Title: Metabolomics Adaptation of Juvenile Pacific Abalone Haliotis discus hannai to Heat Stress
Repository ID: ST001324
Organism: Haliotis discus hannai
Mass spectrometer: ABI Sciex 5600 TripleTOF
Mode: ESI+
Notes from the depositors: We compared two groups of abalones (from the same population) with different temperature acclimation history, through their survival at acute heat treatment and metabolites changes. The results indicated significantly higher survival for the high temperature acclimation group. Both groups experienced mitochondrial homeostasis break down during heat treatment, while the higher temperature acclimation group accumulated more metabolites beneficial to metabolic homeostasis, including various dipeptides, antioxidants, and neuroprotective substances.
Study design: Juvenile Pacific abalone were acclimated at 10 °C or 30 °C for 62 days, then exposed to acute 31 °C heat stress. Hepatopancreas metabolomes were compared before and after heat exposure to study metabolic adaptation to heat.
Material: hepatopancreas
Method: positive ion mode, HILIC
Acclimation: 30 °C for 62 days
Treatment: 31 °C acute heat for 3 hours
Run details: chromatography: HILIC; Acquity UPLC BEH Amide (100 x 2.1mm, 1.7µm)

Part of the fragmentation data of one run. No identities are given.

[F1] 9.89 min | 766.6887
467.398 (100), 766.687 (100), 465.383 (67), 493.413 (67), 495.438 (67), 507.433 (67), 521.457 (67), 605.561 (67), 509.432 (33), 549.478 (33), 551.486 (33), 577.510 (33), 749.477 (33), 95.084 (29)

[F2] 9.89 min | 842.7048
842.696 (100), 495.428 (50), 523.464 (50), 806.685 (50), 95.088 (25), 397.291 (25), 411.314 (25), 413.280 (25), 423.299 (25), 425.311 (25), 439.335 (25), 448.889 (25), 459.337 (25), 507.423 (25)

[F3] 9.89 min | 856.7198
537.478 (100), 850.645 (100), 856.722 (100), 411.297 (50), 467.386 (50), 509.442 (50), 551.470 (50), 565.494 (50), 850.518 (50), 100.053 (43), 130.124 (43), 151.109 (43), 169.985 (43), 176.169 (43)

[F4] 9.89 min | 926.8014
565.507 (100), 739.646 (100), 509.445 (50), 519.091 (50), 579.494 (50), 823.653 (50), 856.664 (50), 880.711 (50), 891.810 (50), 908.921 (50), 451.378 (43), 459.328 (43), 618.483 (43), 640.444 (43)

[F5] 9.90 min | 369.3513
135.118 (100), 147.124 (50), 225.160 (50), 369.346 (50), 57.072 (43), 79.055 (43), 81.076 (43), 83.090 (43), 100.110 (43), 101.066 (43), 102.061 (43), 105.073 (43), 109.107 (43), 116.054 (43)

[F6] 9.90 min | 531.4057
85.104 (100), 177.109 (100), 225.093 (100), 130.058 (86), 145.108 (86), 171.066 (86), 220.936 (86), 327.892 (86), 332.899 (86), 345.202 (86), 359.290 (86), 467.410 (86), 478.230 (86), 488.217 (86)

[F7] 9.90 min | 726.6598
425.317 (100), 467.395 (100), 481.401 (100), 537.449 (100), 565.504 (100), 579.528 (100), 672.697 (100), 85.108 (86), 155.143 (86), 351.304 (86), 372.160 (86), 439.338 (86), 453.414 (86), 455.394 (86)

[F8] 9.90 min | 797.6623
524.465 (100), 797.659 (100), 552.493 (67), 787.641 (67), 59.054 (33), 397.143 (33), 496.395 (33), 523.496 (33), 537.469 (33), 538.469 (33), 551.496 (33), 701.806 (33), 46.071 (29), 122.082 (29)

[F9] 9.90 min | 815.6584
495.428 (100), 510.448 (100), 552.539 (50), 797.651 (50), 102.096 (43), 164.914 (43), 241.152 (43), 296.191 (43), 333.101 (43), 357.147 (43), 383.286 (43), 426.999 (43), 452.708 (43), 455.343 (43)

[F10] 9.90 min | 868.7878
552.493 (100), 577.497 (100), 595.530 (100), 825.691 (100), 177.133 (50), 549.475 (50), 551.493 (50), 565.497 (50), 567.497 (50), 623.544 (50), 833.721 (50), 850.715 (50), 112.083 (43), 117.072 (43)

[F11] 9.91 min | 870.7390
439.332 (100), 551.499 (100), 595.516 (100), 868.692 (100), 46.068 (50), 294.949 (50), 425.311 (50), 523.458 (50), 565.500 (50), 573.461 (50), 575.492 (50), 599.463 (50), 67.060 (43), 114.066 (43)

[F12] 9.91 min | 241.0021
96.081 (100), 223.973 (100), 67.055 (67), 81.074 (67), 178.124 (67), 213.990 (67), 223.136 (67), 57.074 (33), 69.071 (33), 73.027 (33), 79.055 (33), 93.069 (33), 97.066 (33), 100.085 (33)

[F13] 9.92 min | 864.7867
577.497 (100), 593.484 (100), 605.534 (100), 850.682 (100), 46.073 (50), 551.493 (50), 575.482 (50), 591.487 (50), 815.675 (50), 819.745 (50), 829.701 (50), 59.064 (43), 128.080 (43), 175.093 (43)

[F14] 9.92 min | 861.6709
563.497 (100), 561.504 (50), 562.453 (50), 601.502 (50), 602.519 (50), 689.501 (50), 815.626 (50), 843.606 (50), 861.681 (50), 46.066 (43), 117.091 (43), 123.119 (43), 125.029 (43), 139.090 (43)

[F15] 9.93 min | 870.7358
551.489 (100), 599.497 (67), 861.789 (67), 423.305 (33), 439.329 (33), 441.326 (33), 467.365 (33), 523.442 (33), 564.505 (33), 568.482 (33), 597.503 (33), 669.570 (33), 683.573 (33), 853.718 (33)

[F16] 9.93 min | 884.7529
884.740 (100), 453.348 (50), 537.478 (50), 551.486 (50), 565.517 (50), 593.512 (50), 46.064 (25), 327.236 (25), 397.317 (25), 411.306 (25), 425.308 (25), 439.344 (25), 441.296 (25), 451.303 (25)

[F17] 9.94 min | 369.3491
101.066 (100), 109.103 (100), 161.136 (100), 175.156 (100), 208.135 (100), 43.025 (86), 59.992 (86), 74.102 (86), 80.949 (86), 89.055 (86), 91.055 (86), 98.079 (86), 105.070 (86), 107.091 (86)

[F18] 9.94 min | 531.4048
149.025 (100), 105.007 (50), 79.056 (43), 85.104 (43), 88.982 (43), 95.050 (43), 97.102 (43), 98.100 (43), 99.118 (43), 123.017 (43), 145.100 (43), 184.127 (43), 246.227 (43), 261.225 (43)

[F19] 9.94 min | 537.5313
282.052 (100), 148.069 (44), 281.059 (44), 416.028 (44), 147.072 (29), 223.057 (29), 299.062 (29), 342.012 (29), 415.017 (29), 504.106 (29), 73.051 (15), 149.042 (15), 222.084 (15), 282.252 (15)

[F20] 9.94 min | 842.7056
383.279 (100), 423.300 (100), 425.315 (100), 441.318 (100), 523.472 (100), 576.502 (100), 411.304 (50), 427.270 (50), 494.407 (50), 495.395 (50), 562.485 (50), 564.503 (50), 571.462 (50), 590.514 (50)

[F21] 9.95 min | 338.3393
101.063 (100), 223.841 (67), 226.083 (67), 43.025 (33), 46.069 (33), 55.054 (33), 137.059 (33), 183.076 (33), 224.080 (33), 225.876 (33), 226.282 (33), 226.872 (33), 227.925 (33), 59.058 (29)

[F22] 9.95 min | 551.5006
551.501 (100), 101.069 (50), 221.095 (50), 83.089 (43), 85.101 (43), 113.132 (43), 121.101 (43), 131.086 (43), 137.141 (43), 149.028 (43), 167.094 (43), 176.067 (43), 182.081 (43), 201.138 (43)

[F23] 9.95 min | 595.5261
481.883 (100), 499.881 (100), 551.207 (100), 551.385 (100), 551.494 (100), 46.074 (86), 77.046 (86), 83.053 (86), 116.052 (86), 218.198 (86), 224.078 (86), 228.061 (86), 282.276 (86), 284.125 (86)

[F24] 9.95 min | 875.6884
575.494 (100), 565.492 (50), 576.505 (50), 577.511 (50), 578.498 (50), 601.482 (50), 603.541 (50), 604.505 (50), 674.540 (50), 866.715 (50), 40.963 (43), 353.759 (43), 371.164 (43), 387.123 (43)

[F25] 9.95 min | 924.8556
517.077 (100), 623.562 (100), 902.807 (100), 509.376 (50), 577.525 (50), 579.519 (50), 603.548 (50), 651.560 (50), 889.807 (50), 67.058 (43), 81.073 (43), 86.066 (43), 268.094 (43), 324.229 (43)

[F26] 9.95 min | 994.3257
369.125 (100), 994.318 (100), 517.068 (33), 651.589 (33), 924.751 (33), 925.106 (33), 221.087 (29), 295.094 (29), 299.076 (29), 367.337 (29), 389.042 (29), 421.316 (29), 423.332 (29), 453.358 (29)

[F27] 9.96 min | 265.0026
196.968 (100), 223.985 (90), 251.986 (23), 149.022 (12), 238.005 (12), 241.976 (12), 59.052 (10), 67.060 (10), 77.038 (10), 80.982 (10), 86.058 (10), 93.073 (10), 96.058 (10), 107.089 (10)

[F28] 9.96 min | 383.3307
223.973 (100), 228.118 (100), 131.071 (50), 153.092 (50), 59.055 (43), 68.994 (43), 79.056 (43), 88.083 (43), 95.085 (43), 97.070 (43), 100.043 (43), 107.088 (43), 116.085 (43), 117.092 (43)

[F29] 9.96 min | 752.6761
481.419 (100), 465.337 (50), 479.331 (50), 493.344 (50), 509.470 (50), 521.434 (50), 563.484 (50), 734.617 (50), 55.054 (43), 89.075 (43), 133.105 (43), 203.183 (43), 218.121 (43), 227.217 (43)

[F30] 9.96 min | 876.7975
577.497 (100), 603.530 (72), 876.795 (63), 575.492 (34), 46.068 (23), 576.514 (23), 579.514 (23), 604.524 (23), 605.551 (23), 675.547 (23), 704.541 (23), 841.734 (23), 874.761 (23), 563.500 (11)

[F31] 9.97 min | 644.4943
133.090 (100), 419.238 (100), 459.291 (100), 113.142 (86), 127.153 (86), 169.089 (86), 177.112 (86), 283.263 (86), 301.306 (86), 371.222 (86), 372.171 (86), 399.280 (86), 403.079 (86), 404.373 (86)

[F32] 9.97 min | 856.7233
856.714 (100), 425.322 (50), 537.488 (50), 827.682 (50), 413.277 (25), 509.432 (25), 523.490 (25), 551.496 (25), 565.500 (25), 820.635 (25), 101.063 (21), 117.094 (21), 123.029 (21), 168.954 (21)

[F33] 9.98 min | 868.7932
595.526 (100), 623.550 (50), 523.448 (25), 561.477 (25), 567.497 (25), 581.448 (25), 833.007 (25), 843.708 (25), 860.753 (25), 46.068 (21), 166.172 (21), 199.209 (21), 215.159 (21), 267.227 (21)

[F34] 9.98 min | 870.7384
551.496 (100), 425.319 (67), 523.467 (67), 595.533 (67), 596.508 (67), 669.577 (67), 397.272 (33), 411.306 (33), 439.341 (33), 441.323 (33), 453.348 (33), 455.316 (33), 550.457 (33), 565.524 (33)

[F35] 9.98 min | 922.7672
371.117 (100), 467.328 (100), 515.081 (100), 575.499 (100), 576.470 (100), 666.526 (100), 879.735 (100), 95.092 (86), 132.113 (86), 249.137 (86), 297.270 (86), 326.906 (86), 357.261 (86), 365.325 (86)

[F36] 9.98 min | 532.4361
143.020 (100), 72.096 (21), 105.004 (21), 115.021 (21), 123.126 (21), 151.099 (21), 159.094 (21), 169.989 (21), 172.099 (21), 213.119 (21), 277.213 (21), 321.277 (21), 329.227 (21), 386.114 (21)

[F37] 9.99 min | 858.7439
442.306 (100), 575.492 (100), 577.524 (100), 587.481 (100), 603.526 (100), 848.589 (100), 538.505 (50), 547.438 (50), 549.495 (50), 551.509 (50), 552.444 (50), 563.497 (50), 601.495 (50), 841.693 (50)

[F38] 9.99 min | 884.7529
884.761 (100), 46.068 (60), 439.335 (60), 411.323 (40), 441.317 (40), 537.482 (40), 565.520 (40), 575.489 (40), 799.656 (40), 872.764 (40), 95.088 (20), 227.107 (20), 397.297 (20), 425.331 (20)

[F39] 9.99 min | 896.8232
623.561 (100), 599.497 (88), 595.520 (55), 861.784 (48), 453.351 (29), 467.355 (19), 549.468 (19), 551.506 (19), 601.512 (19), 695.621 (19), 841.604 (19), 879.744 (19), 884.753 (19), 46.070 (10)

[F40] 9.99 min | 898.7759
898.773 (100), 601.495 (36), 599.501 (23), 881.741 (19), 579.528 (14), 623.561 (14), 439.338 (9), 467.359 (9), 551.490 (9), 708.609 (9), 46.068 (5), 261.211 (5), 263.231 (5), 339.285 (5)

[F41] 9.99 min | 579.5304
579.525 (100), 137.138 (86), 340.900 (86), 405.232 (86), 421.099 (86), 489.820 (86), 545.217 (86)

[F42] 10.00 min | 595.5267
595.530 (100), 339.290 (19), 499.861 (19), 83.054 (16), 109.104 (16), 165.179 (16), 168.111 (16), 169.144 (16), 169.991 (16), 171.105 (16), 194.160 (16), 215.103 (16), 233.229 (16), 267.275 (16)

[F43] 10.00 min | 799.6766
799.676 (100), 595.513 (21), 595.359 (11), 135.116 (9), 136.060 (9), 145.106 (9), 325.307 (9), 347.891 (9), 353.298 (9), 355.330 (9), 357.295 (9), 371.176 (9), 396.133 (9), 444.398 (9)

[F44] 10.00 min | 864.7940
565.507 (100), 46.070 (33), 549.458 (33), 563.490 (33), 593.522 (33), 604.518 (33), 605.541 (33), 840.556 (33), 840.695 (33), 81.074 (29), 89.060 (29), 253.212 (29), 263.197 (29), 423.782 (29)

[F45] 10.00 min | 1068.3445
295.106 (100), 443.134 (100), 239.101 (50), 369.105 (50), 928.762 (50), 1051.324 (50), 74.062 (43), 143.111 (43), 247.131 (43), 331.848 (43), 405.909 (43), 467.337 (43), 517.156 (43), 552.500 (43)

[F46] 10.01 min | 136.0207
109.015 (100), 65.042 (38), 77.041 (23), 93.061 (23), 119.041 (23), 68.983 (15), 91.056 (15), 92.027 (15), 108.005 (15), 55.024 (8), 78.047 (8), 94.049 (8), 121.090 (8), 54.004 (6)

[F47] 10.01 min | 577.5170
136.026 (100), 109.015 (50), 239.234 (25), 404.178 (25), 71.088 (21), 81.076 (21), 90.065 (21), 91.062 (21), 111.056 (21), 184.067 (21), 251.081 (21), 329.980 (21), 400.817 (21), 412.241 (21)

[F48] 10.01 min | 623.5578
577.517 (100), 83.047 (50), 295.089 (50), 369.116 (50), 543.765 (50), 95.084 (43), 129.055 (43), 219.210 (43), 221.088 (43), 237.072 (43), 270.934 (43), 271.230 (43), 272.263 (43), 272.968 (43)

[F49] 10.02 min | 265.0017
223.977 (100), 196.968 (49), 251.995 (13), 100.079 (6), 133.101 (6), 148.031 (6), 237.990 (6), 248.986 (6), 47.071 (5), 55.057 (5), 57.039 (5), 58.973 (5), 69.001 (5), 72.093 (5)

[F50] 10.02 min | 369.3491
95.087 (100), 97.103 (100), 105.076 (100), 147.114 (100), 223.975 (100), 101.064 (50), 102.069 (50), 107.091 (50), 109.104 (50), 125.065 (50), 133.101 (50), 161.128 (50), 205.195 (50), 259.241 (50)

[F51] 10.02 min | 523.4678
69.072 (100), 95.084 (100), 99.119 (100), 109.101 (100), 116.076 (100), 147.135 (100), 148.093 (100), 149.065 (100), 165.125 (100), 173.125 (100), 211.201 (100), 227.176 (100), 228.148 (100), 247.246 (100)

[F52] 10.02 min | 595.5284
595.527 (100), 83.053 (25), 523.362 (25), 95.092 (21), 100.091 (21), 105.069 (21), 161.134 (21), 169.989 (21), 179.174 (21), 228.160 (21), 245.220 (21), 300.923 (21), 317.946 (21), 355.065 (21)

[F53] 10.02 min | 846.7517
575.496 (100), 549.482 (60), 846.748 (60), 547.491 (40), 573.482 (40), 263.240 (20), 577.487 (20), 589.534 (20), 595.448 (20), 601.509 (20), 603.530 (20), 699.251 (20), 829.709 (20), 135.118 (17)

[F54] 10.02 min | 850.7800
850.777 (100), 577.504 (100), 551.509 (80), 549.482 (60), 563.507 (60), 579.521 (60), 46.067 (40), 550.490 (40), 848.737 (40), 537.465 (20), 547.454 (20), 575.499 (20), 576.471 (20), 578.514 (20)

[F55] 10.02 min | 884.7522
563.507 (100), 565.504 (100), 577.524 (100), 579.528 (100), 396.306 (50), 453.342 (50), 455.328 (50), 537.511 (50), 551.493 (50), 591.507 (50), 603.540 (50), 683.547 (50), 694.592 (50), 777.707 (50)

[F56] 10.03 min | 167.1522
139.125 (100), 56.052 (67), 70.068 (67), 79.058 (67), 95.062 (67), 111.092 (67), 43.026 (33), 73.050 (33), 81.045 (33), 82.049 (33), 83.055 (33), 88.027 (33), 91.051 (33), 93.011 (33)

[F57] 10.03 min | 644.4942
177.112 (100), 459.274 (100), 644.487 (100), 133.085 (75), 87.048 (50), 89.059 (50), 221.130 (50), 555.841 (50), 609.434 (50), 309.273 (25), 371.228 (25), 441.267 (25), 512.870 (25), 627.463 (25)

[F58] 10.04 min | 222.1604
87.045 (100), 43.020 (18), 207.140 (16), 41.041 (4), 57.070 (4), 78.989 (4), 101.062 (4), 59.055 (3), 74.058 (3), 84.048 (3), 89.063 (3), 96.045 (3), 139.080 (3), 179.115 (3)

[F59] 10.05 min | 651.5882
651.581 (100), 207.138 (20), 526.888 (20), 615.824 (20), 357.134 (10), 544.775 (10), 571.797 (10), 649.577 (10), 87.046 (8), 262.049 (8), 265.193 (8), 307.265 (8), 308.041 (8), 309.266 (8)

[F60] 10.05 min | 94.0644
79.046 (100), 53.043 (33), 77.038 (33), 78.037 (33), 92.050 (33), 45.036 (29), 50.022 (29), 65.043 (29)

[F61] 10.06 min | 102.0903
43.021 (100), 41.042 (62), 60.048 (38), 42.037 (28), 58.069 (7), 74.097 (7), 46.034 (5), 72.083 (5), 44.049 (2), 57.031 (2), 59.068 (2), 40.920 (2), 53.018 (2), 67.058 (2)

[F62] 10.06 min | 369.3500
136.028 (100), 109.017 (67), 147.119 (67), 43.022 (33), 71.091 (33), 91.054 (33), 101.062 (33), 123.085 (33), 133.100 (33), 161.135 (33), 257.233 (33), 59.062 (29), 60.056 (29), 69.075 (29)

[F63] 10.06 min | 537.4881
282.053 (100), 281.049 (76), 416.030 (34), 147.068 (24), 504.102 (24), 148.065 (19), 327.969 (14), 342.032 (14), 415.036 (14), 149.043 (9), 221.088 (9), 299.314 (9), 300.061 (9), 326.959 (9)

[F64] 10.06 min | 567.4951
281.044 (100), 147.067 (67), 282.049 (67), 416.036 (67), 567.501 (67), 223.067 (33), 282.268 (33), 299.285 (33), 323.073 (33), 328.345 (33), 504.071 (33), 537.433 (33), 45.036 (29), 59.055 (29)

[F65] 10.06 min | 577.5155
577.520 (100), 81.074 (50), 560.383 (50), 567.487 (50), 111.118 (43), 113.130 (43), 121.107 (43), 123.123 (43), 168.100 (43), 171.143 (43), 195.126 (43), 228.192 (43), 230.141 (43), 265.260 (43)

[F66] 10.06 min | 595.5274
577.466 (100), 69.071 (86), 89.063 (86), 90.055 (86), 123.121 (86), 221.040 (86), 227.200 (86), 237.234 (86), 282.209 (86), 283.275 (86), 332.304 (86), 356.093 (86), 364.868 (86), 383.171 (86)

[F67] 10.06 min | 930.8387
930.827 (100), 411.297 (33), 623.561 (33), 651.577 (33), 889.788 (33), 924.685 (33), 46.067 (29), 102.131 (29), 156.181 (29), 263.234 (29), 436.424 (29), 439.285 (29), 453.360 (29), 456.042 (29)

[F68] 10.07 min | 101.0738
42.038 (100), 59.065 (54), 43.020 (44), 44.019 (21), 41.044 (4), 45.039 (4), 58.035 (4), 60.050 (4), 83.074 (4), 99.068 (4), 41.917 (4), 46.998 (4), 55.058 (4), 58.888 (4)

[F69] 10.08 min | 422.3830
127.112 (100), 133.092 (100), 46.068 (50), 84.044 (50), 99.087 (50), 107.091 (50), 145.106 (50), 195.118 (50), 387.194 (50), 69.071 (43), 71.088 (43), 80.061 (43), 83.090 (43), 89.063 (43)

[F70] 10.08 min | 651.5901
651.584 (100), 281.042 (15), 503.102 (15), 535.210 (15), 544.791 (15), 615.820 (15), 83.088 (13), 129.052 (13), 133.080 (13), 171.081 (13), 184.069 (13), 199.171 (13), 201.075 (13), 209.182 (13)

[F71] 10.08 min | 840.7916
523.467 (100), 567.497 (100), 595.523 (100), 539.467 (67), 549.468 (67), 551.499 (67), 563.490 (67), 566.517 (67), 577.524 (67), 804.783 (67), 805.728 (67), 822.717 (67), 46.068 (33), 212.221 (33)

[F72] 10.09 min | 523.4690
101.060 (100), 310.201 (100), 71.088 (50), 95.087 (50), 236.133 (50), 315.168 (50), 59.051 (43), 81.071 (43), 109.098 (43), 114.054 (43), 123.115 (43), 124.894 (43), 127.113 (43), 128.102 (43)

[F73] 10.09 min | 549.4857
549.485 (100), 89.057 (33), 523.451 (33), 86.098 (29), 95.091 (29), 97.100 (29), 137.118 (29), 146.112 (29), 149.129 (29), 165.093 (29), 175.117 (29), 185.959 (29), 196.123 (29), 197.973 (29)

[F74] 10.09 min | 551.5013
57.072 (100), 81.074 (100), 551.503 (100), 169.956 (50), 549.505 (50), 549.814 (50), 71.090 (43), 89.063 (43), 95.092 (43), 97.100 (43), 99.119 (43), 105.072 (43), 106.078 (43), 113.152 (43)

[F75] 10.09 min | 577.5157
67.058 (100), 97.103 (100), 135.113 (100), 81.067 (86), 86.097 (86), 105.072 (86), 143.106 (86), 167.112 (86), 171.105 (86), 175.046 (86), 181.105 (86), 183.090 (86), 195.122 (86), 196.125 (86)

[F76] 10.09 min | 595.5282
595.523 (100), 432.911 (14), 563.063 (14), 83.051 (12), 145.123 (12), 149.043 (12), 211.089 (12), 221.132 (12), 223.071 (12), 224.876 (12), 229.104 (12), 239.247 (12), 281.054 (12), 281.251 (12)

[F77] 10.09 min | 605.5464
595.516 (100), 551.833 (50), 57.075 (43), 59.051 (43), 97.066 (43), 101.111 (43), 133.038 (43), 183.098 (43), 184.922 (43), 226.053 (43), 255.236 (43), 270.242 (43), 274.040 (43), 330.214 (43)

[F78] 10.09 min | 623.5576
623.565 (100), 83.051 (7), 605.530 (7), 89.059 (6), 97.098 (6), 147.126 (6), 157.887 (6), 169.991 (6), 177.118 (6), 184.964 (6), 185.963 (6), 198.060 (6), 207.025 (6), 215.175 (6)

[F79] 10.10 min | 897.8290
624.569 (100), 862.787 (80), 563.494 (40), 577.527 (40), 596.532 (40), 623.558 (40), 339.288 (20), 357.287 (20), 565.504 (20), 578.507 (20), 589.516 (20), 591.531 (20), 595.502 (20), 599.456 (20)

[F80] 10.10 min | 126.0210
44.052 (100), 108.048 (15), 42.039 (8), 43.020 (8), 57.046 (8), 64.008 (8), 64.975 (8), 80.038 (8), 40.964 (6), 47.968 (6), 53.041 (6), 55.057 (6), 58.063 (6), 67.023 (6)

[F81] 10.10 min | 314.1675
281.047 (100), 265.017 (16), 299.056 (10), 73.048 (8), 136.028 (8), 98.060 (5), 100.112 (5), 109.016 (5), 187.180 (5), 207.027 (5), 227.179 (5), 60.045 (3), 71.050 (3), 88.080 (3)

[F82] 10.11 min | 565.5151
281.054 (100), 415.033 (42), 503.112 (33), 147.063 (25), 299.304 (25), 309.328 (25), 327.328 (25), 57.073 (17), 221.078 (17), 223.063 (17), 281.301 (17), 341.022 (17), 547.563 (17), 85.106 (8)

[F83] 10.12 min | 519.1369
281.049 (100), 341.024 (67), 422.906 (67), 500.880 (67), 118.055 (33), 147.072 (33), 172.114 (33), 207.033 (33), 221.086 (33), 223.061 (33), 283.180 (33), 326.969 (33), 482.848 (33), 502.088 (33)

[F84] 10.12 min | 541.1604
133.087 (100), 89.064 (50), 283.050 (50), 284.054 (50), 327.206 (50), 419.025 (50), 508.098 (50), 45.040 (25), 73.046 (25), 100.077 (25), 134.092 (25), 147.061 (25), 148.070 (25), 149.062 (25)

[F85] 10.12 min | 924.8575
623.554 (100), 651.570 (58), 889.805 (31), 517.067 (19), 453.348 (12), 467.374 (12), 46.070 (6), 327.188 (6), 369.227 (6), 481.376 (6), 495.391 (6), 509.369 (6), 515.052 (6), 577.500 (6)

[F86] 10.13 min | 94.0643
53.042 (100), 77.043 (100), 78.035 (100), 41.043 (50), 45.037 (50), 67.058 (50), 79.044 (50), 92.053 (50), 42.037 (43), 51.032 (43), 65.011 (43), 68.052 (43), 74.051 (43)

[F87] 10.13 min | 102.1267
43.020 (100), 60.047 (66), 58.067 (25), 41.042 (24), 42.036 (18), 46.069 (4), 74.100 (4), 44.054 (2), 57.033 (2), 59.063 (2), 72.082 (2)

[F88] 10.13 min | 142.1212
42.037 (100), 55.058 (75), 43.023 (50), 79.057 (50), 83.024 (50), 93.012 (50), 100.055 (50), 44.057 (25), 57.048 (25), 60.047 (25), 98.076 (25), 115.053 (25), 41.041 (21), 46.033 (21)

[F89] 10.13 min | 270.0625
208.100 (100), 59.052 (67), 89.061 (67), 57.074 (33), 98.075 (33), 112.065 (33), 135.077 (33), 137.049 (33), 180.104 (33), 67.056 (29), 70.077 (29), 79.064 (29), 80.054 (29), 81.077 (29)

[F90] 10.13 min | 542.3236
184.073 (100), 283.050 (67), 327.195 (67), 507.398 (67), 89.064 (33), 101.063 (33), 137.019 (33), 175.128 (33), 177.116 (33), 199.135 (33), 239.151 (33), 329.222 (33), 371.230 (33), 446.943 (33)

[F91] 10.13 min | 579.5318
579.528 (100), 123.119 (67), 85.101 (33), 147.998 (33), 561.454 (33), 561.840 (33), 45.033 (29), 122.114 (29), 125.136 (29), 126.027 (29), 135.903 (29), 147.056 (29), 156.934 (29), 206.124 (29)
